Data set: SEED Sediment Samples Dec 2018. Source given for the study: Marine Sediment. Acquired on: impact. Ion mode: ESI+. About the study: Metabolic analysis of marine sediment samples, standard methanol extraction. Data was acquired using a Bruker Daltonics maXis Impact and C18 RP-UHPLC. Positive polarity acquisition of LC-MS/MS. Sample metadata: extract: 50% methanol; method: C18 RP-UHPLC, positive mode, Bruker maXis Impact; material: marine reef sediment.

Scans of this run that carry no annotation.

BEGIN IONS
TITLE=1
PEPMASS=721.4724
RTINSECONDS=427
721.4702 100
719.4086 1
687.8876 1
350.2292 1
349.2361 1
333.2827 1
308.2697 1
307.2645 4
228.2058 1
158.9614 1
145.0826 1
END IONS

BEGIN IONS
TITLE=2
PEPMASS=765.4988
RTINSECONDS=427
765.4968 100
763.4259 3
763.1074 2
762.7830 2
762.4984 2
739.7623 1
437.1976 2
385.1811 1
349.2383 1
308.2696 3
307.2643 12
226.9529 2
END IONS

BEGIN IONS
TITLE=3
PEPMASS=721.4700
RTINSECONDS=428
721.4714 100
719.4695 2
719.4170 3
718.4087 1
310.9314 1
307.2645 8
200.9538 1
149.1318 1
128.9521 1
END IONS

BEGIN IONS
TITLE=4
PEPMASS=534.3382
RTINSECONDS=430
534.3374 100
532.3540 62
531.8206 7
531.3505 94
453.2673 5
303.2282 8
262.9216 8
159.1149 6
END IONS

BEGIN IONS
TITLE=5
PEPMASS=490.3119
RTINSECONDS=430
490.3106 100
488.3282 6
488.2851 3
487.3251 15
400.2763 2
303.2473 2
173.1295 2
133.0986 3
90.9747 2
END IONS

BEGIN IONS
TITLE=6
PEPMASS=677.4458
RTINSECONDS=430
677.4437 100
675.8994 4
675.4058 7
654.7062 2
409.1777 4
382.7360 3
307.2632 13
218.9192 3
200.9503 8
END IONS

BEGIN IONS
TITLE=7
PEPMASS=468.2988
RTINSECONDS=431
468.2981 100
465.2828 2
227.2031 4
194.9349 2
161.1293 2
147.1185 3
133.0838 3
89.0603 7
END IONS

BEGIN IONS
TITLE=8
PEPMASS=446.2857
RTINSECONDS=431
446.2857 100
443.2949 12
177.1111 3
133.0846 2
END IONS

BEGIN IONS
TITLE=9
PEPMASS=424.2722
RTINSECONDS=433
424.2730 100
377.2165 12
90.9740 12
END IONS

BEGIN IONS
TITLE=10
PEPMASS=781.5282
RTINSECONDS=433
781.5292 100
778.4507 1
738.7696 1
738.1010 1
307.2651 1
304.2320 1
303.2332 2
133.0855 1
END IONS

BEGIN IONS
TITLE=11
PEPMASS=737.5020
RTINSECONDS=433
737.5023 100
307.2619 1
303.2313 1
END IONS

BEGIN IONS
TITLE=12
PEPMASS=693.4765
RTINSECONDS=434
693.4767 100
226.9521 1
END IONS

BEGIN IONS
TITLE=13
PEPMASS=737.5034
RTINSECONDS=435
737.5027 100
735.4314 2
734.4493 3
712.4349 1
705.9210 1
705.4212 2
700.4265 2
694.7462 2
694.4116 2
694.0757 3
613.3427 1
437.2358 1
349.1861 1
308.2638 1
307.2632 3
304.2354 2
303.2360 5
226.9539 2
177.1117 2
END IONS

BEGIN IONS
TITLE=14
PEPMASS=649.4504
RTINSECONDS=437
649.4481 100
647.3768 4
646.4041 4
612.8713 4
612.3718 4
606.3503 3
307.2674 3
303.2314 6
242.9353 3
226.9517 5
194.9328 3
END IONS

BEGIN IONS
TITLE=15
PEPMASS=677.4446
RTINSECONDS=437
677.4418 100
675.9141 22
675.4081 46
567.3283 8
540.2983 7
307.2614 24
200.9501 28
133.0984 8
END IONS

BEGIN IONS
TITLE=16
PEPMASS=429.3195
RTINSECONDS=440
429.3182 100
312.2958 6
311.2930 23
158.9658 5
128.9535 7
END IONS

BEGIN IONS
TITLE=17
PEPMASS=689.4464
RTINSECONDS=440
689.4453 100
687.9107 3
687.4255 17
686.0762 2
665.4111 3
665.0594 5
664.7239 6
307.2690 3
283.2622 3
254.2166 3
226.9546 3
216.9231 4
177.1113 2
90.9765 4
END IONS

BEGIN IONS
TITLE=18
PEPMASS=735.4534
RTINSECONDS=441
735.4492 100
733.4704 54
732.4589 4
731.7589 2
715.7488 2
714.4225 2
714.0941 4
713.7631 4
713.4254 4
709.0880 4
569.3188 2
323.2579 2
307.2626 2
235.0989 2
226.9530 3
216.9231 2
200.9505 4
177.1144 2
147.0457 4
END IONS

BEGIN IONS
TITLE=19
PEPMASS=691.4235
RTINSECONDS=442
691.4250 100
689.4438 31
688.4349 1
688.3867 1
687.9266 1
669.7406 2
669.3975 3
658.3742 1
307.2587 1
228.2033 1
226.9513 2
216.9263 2
191.0738 1
158.9663 1
147.0480 2
145.0640 1
89.0595 1
END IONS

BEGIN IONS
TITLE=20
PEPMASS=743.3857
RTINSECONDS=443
743.3879 100
741.4634 5
740.4624 6
723.4124 3
712.9194 3
699.0785 6
698.7540 5
336.9268 3
307.2621 4
227.2002 5
216.9209 4
200.9537 3
177.1112 4
158.9641 3
133.0865 3
END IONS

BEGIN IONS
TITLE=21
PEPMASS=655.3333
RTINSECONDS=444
655.3331 100
653.3951 1
652.4075 1
613.3386 1
611.7084 1
611.0290 2
610.6966 1
435.2171 1
401.2598 1
393.2020 1
363.1718 1
307.2657 2
307.1101 1
227.1993 1
206.8936 1
200.9512 1
133.0842 1
128.9534 1
89.0642 1
END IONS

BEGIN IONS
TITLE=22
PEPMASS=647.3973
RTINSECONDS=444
647.3983 100
645.7147 1
645.4203 14
645.3119 1
644.9007 1
644.3945 2
644.3595 1
643.9000 2
627.3625 1
626.3671 3
626.0400 6
625.7045 9
625.3716 9
308.2708 1
307.2624 3
200.9494 1
191.0704 2
148.0498 1
147.0467 4
145.0702 1
133.0861 3
81.0734 1
END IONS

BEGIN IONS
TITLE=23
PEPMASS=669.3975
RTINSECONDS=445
669.3964 100
667.3990 5
667.0592 2
666.3913 2
657.3586 2
626.3690 3
626.0369 5
625.7080 9
625.3785 5
603.3668 2
394.8844 2
308.2644 2
307.2690 4
243.1214 2
226.9556 2
213.1448 2
200.9510 5
166.0893 2
144.0779 2
133.0852 2
120.9891 2
89.0597 4
END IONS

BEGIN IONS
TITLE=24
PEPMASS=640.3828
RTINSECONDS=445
640.3804 100
638.3636 2
638.0408 2
637.3777 2
636.8771 4
621.0334 2
596.6943 3
596.3526 8
596.0208 11
569.3177 3
309.2895 3
308.2689 3
307.2654 6
227.2031 5
200.9519 2
175.1505 3
137.1326 3
128.9546 2
123.1197 2
95.0876 2
81.0691 2
END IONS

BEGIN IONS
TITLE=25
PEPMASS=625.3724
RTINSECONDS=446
625.3708 24
623.0319 27
622.0287 100
558.0165 4
541.0095 3
540.0056 13
477.9893 5
475.9941 3
455.9892 4
415.9741 2
413.9779 3
393.9702 3
331.9530 2
END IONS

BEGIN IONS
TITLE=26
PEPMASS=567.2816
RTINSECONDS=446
567.2814 100
565.3403 1
523.3055 1
437.2277 1
255.2349 1
228.2040 1
227.1996 3
226.9525 1
128.9535 1
90.9799 1
89.0614 1
END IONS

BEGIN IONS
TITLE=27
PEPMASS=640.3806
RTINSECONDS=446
640.3810 100
638.7009 1
638.3797 3
637.8802 1
636.8762 2
613.3328 1
603.3727 2
597.0219 2
596.6832 3
596.3537 8
596.0212 5
569.3171 2
481.2654 2
449.2387 2
308.2678 2
307.2644 8
283.2636 1
227.2039 3
177.1116 1
158.9562 1
137.1323 2
133.0865 2
109.1021 2
89.0587 2
END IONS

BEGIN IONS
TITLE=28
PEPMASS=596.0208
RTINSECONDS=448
596.0182 100
594.3532 1
594.0194 2
593.3445 1
592.8477 2
581.3034 1
569.3116 2
559.3375 1
558.8409 1
552.6675 1
552.3276 2
551.9984 1
537.2899 1
526.2936 1
525.2893 1
481.2606 2
437.2374 1
393.2170 2
308.2665 2
307.2626 6
227.2049 2
216.9269 1
200.9531 2
133.0887 1
89.0607 2
END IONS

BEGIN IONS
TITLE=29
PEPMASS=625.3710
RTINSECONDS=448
625.3716 26
623.0334 27
622.0289 100
581.6758 4
581.3428 3
558.0175 4
540.0037 10
477.9905 4
475.9914 3
455.9919 3
393.9688 2
END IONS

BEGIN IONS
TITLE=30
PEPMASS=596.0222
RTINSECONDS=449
596.0209 100
581.3249 2
569.3224 2
558.8425 3
553.0017 3
552.6606 6
552.3309 15
551.9925 11
536.3206 2
525.2990 2
449.2390 2
437.2393 3
393.2163 3
307.2709 5
227.1994 4
226.9478 2
200.9532 6
133.0852 2
128.9524 2
121.1004 2
89.0597 2
END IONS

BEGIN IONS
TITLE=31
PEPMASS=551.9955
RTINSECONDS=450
551.9943 100
549.9815 2
549.8302 2
549.3208 3
548.8322 4
525.2892 2
519.8327 3
519.3375 5
514.8141 5
507.9652 2
481.2665 1
437.2394 2
435.2327 1
393.2114 2
308.2661 2
307.2633 5
227.2059 2
216.9247 2
200.9556 2
133.0884 2
93.0716 1
89.0586 4
87.0442 1
END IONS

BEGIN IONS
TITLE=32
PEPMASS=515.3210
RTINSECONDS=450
515.3210 100
513.3143 2
512.3212 2
411.2191 3
307.2687 3
194.9355 3
133.0906 2
128.9555 5
95.0857 2
END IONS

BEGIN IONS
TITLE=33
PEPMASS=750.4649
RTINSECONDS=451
750.4631 100
748.4839 1
747.9584 1
747.4487 1
714.4371 1
684.9219 1
684.4229 1
308.2716 2
307.2672 7
263.2399 1
226.9531 1
177.1153 1
133.0867 2
95.0863 1
89.0593 1
81.0709 1
END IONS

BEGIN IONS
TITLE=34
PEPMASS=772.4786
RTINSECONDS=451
772.4769 100
770.4789 1
707.4492 1
706.9369 2
706.4380 2
309.2789 1
308.2698 1
307.2655 7
226.9549 1
177.1136 1
133.0873 1
89.0619 1
END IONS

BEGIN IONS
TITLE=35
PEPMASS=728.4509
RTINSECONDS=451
728.4496 100
726.4409 1
725.4319 1
662.4127 1
537.2969 1
309.2800 1
308.2712 1
307.2661 8
177.1155 1
133.0880 2
109.1015 1
89.0619 1
END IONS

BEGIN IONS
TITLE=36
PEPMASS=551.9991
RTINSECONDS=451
552.0002 100
520.3433 6
519.3396 13
507.9791 5
245.2311 5
227.2064 7
226.9623 5
END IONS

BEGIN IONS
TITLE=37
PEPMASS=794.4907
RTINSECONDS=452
794.4901 100
792.4664 1
791.4720 1
768.8073 1
768.4590 1
768.1339 1
750.4705 1
729.9523 1
729.4512 2
728.9501 9
728.4502 10
308.2668 1
307.2659 5
226.9535 1
216.9254 1
177.1140 1
158.9686 1
133.0874 1
95.0882 1
89.0624 1
END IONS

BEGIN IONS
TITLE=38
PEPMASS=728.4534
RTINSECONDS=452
728.4529 100
725.9473 1
725.4487 1
663.4100 1
662.9138 1
662.4125 1
308.2705 2
307.2685 5
255.2341 1
245.2292 1
177.1146 1
133.0877 2
109.1022 1
95.0877 1
89.0616 1
END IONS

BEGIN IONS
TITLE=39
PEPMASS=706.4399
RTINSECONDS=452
706.4391 100
704.4252 1
703.4233 1
670.4050 1
640.3928 1
308.2707 1
307.2670 6
226.9536 1
177.1129 1
158.9666 1
133.0872 1
95.0867 1
89.0614 1
END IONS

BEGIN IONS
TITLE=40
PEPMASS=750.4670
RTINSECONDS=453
750.4662 100
748.4547 1
747.5049 1
747.4724 1
724.0997 1
714.4318 1
685.4310 2
684.9268 4
684.4265 6
507.2768 1
309.2824 1
308.2710 1
307.2690 5
245.2299 1
226.9534 1
216.9279 1
177.1150 1
158.9670 1
133.0872 2
128.9570 1
89.0612 1
END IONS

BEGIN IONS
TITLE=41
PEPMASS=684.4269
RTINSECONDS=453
684.4257 100
682.4143 1
681.4138 1
665.7435 1
665.4039 1
648.8988 1
648.4077 1
640.3840 1
618.3932 1
507.2785 1
308.2691 2
307.2682 8
289.2525 1
255.2336 1
226.9525 1
216.9273 1
134.0912 1
133.0896 1
109.1025 1
89.0607 1
END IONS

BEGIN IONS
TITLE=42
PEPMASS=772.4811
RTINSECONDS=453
772.4781 100
770.6686 1
770.4672 1
770.1197 1
769.4708 2
769.1195 2
768.7994 3
737.4558 1
724.4412 2
708.4640 1
707.9532 1
707.4509 5
706.9443 9
706.4397 12
508.2896 1
507.2747 2
307.2666 7
257.2453 1
256.2380 7
255.2364 26
227.2015 1
226.9559 5
216.9252 2
177.1152 1
158.9677 3
133.0893 5
89.0611 1
END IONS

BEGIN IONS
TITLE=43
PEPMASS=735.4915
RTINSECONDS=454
735.4924 100
733.4584 1
732.4997 1
706.9373 1
706.4334 2
507.2789 1
305.2489 1
END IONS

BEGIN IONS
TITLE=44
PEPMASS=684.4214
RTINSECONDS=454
684.4197 100
682.7634 1
681.4198 1
681.0796 1
665.4019 1
661.7330 1
648.8957 1
648.3883 1
618.8899 1
618.3914 1
507.2664 1
308.2701 2
307.2651 5
299.2614 1
256.2375 3
255.2337 20
226.9525 2
216.9235 1
177.1149 1
133.0870 3
95.0890 1
89.0594 1
END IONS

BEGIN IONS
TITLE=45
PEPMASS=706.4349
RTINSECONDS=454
706.4347 100
704.9338 1
704.4613 2
703.4678 3
680.7421 1
680.4122 2
644.0621 1
641.3933 1
640.8925 3
640.3930 4
525.2904 1
507.2793 1
308.2714 1
307.2650 4
226.9526 3
177.1154 1
133.0866 2
109.1009 1
90.9803 1
89.0615 1
END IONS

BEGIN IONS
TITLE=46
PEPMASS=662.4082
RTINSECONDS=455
662.4080 100
660.4158 1
659.4211 1
627.3762 1
626.8763 1
626.3805 3
625.3776 1
617.3723 1
597.0349 1
596.8983 1
596.3695 1
567.0049 1
308.2694 1
307.2691 3
283.2629 1
262.9228 1
245.2273 1
216.9252 1
200.9549 1
177.1146 1
158.9661 1
133.0854 2
109.1036 1
95.0896 1
89.0605 1
END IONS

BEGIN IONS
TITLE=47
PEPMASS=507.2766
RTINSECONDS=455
507.2751 100
505.3033 5
504.8002 12
504.3003 5
128.9595 3
END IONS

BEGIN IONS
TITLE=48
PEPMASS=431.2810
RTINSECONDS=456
431.2815 100
429.2224 8
311.2954 5
226.9530 6
158.9673 6
90.9765 9
END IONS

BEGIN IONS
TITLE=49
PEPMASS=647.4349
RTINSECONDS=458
647.4327 100
645.8932 10
645.4022 21
618.3782 7
603.3603 6
603.0289 8
602.6984 4
600.7017 4
305.2474 8
283.2670 4
200.9525 4
END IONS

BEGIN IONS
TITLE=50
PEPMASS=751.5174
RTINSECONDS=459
751.5182 100
750.9571 2
750.4565 4
END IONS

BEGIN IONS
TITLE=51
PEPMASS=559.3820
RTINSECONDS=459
559.3812 100
557.4167 3
557.3419 3
556.9979 3
556.6682 2
556.3925 9
524.8298 2
507.2851 2
284.2700 3
283.2600 4
216.9249 2
END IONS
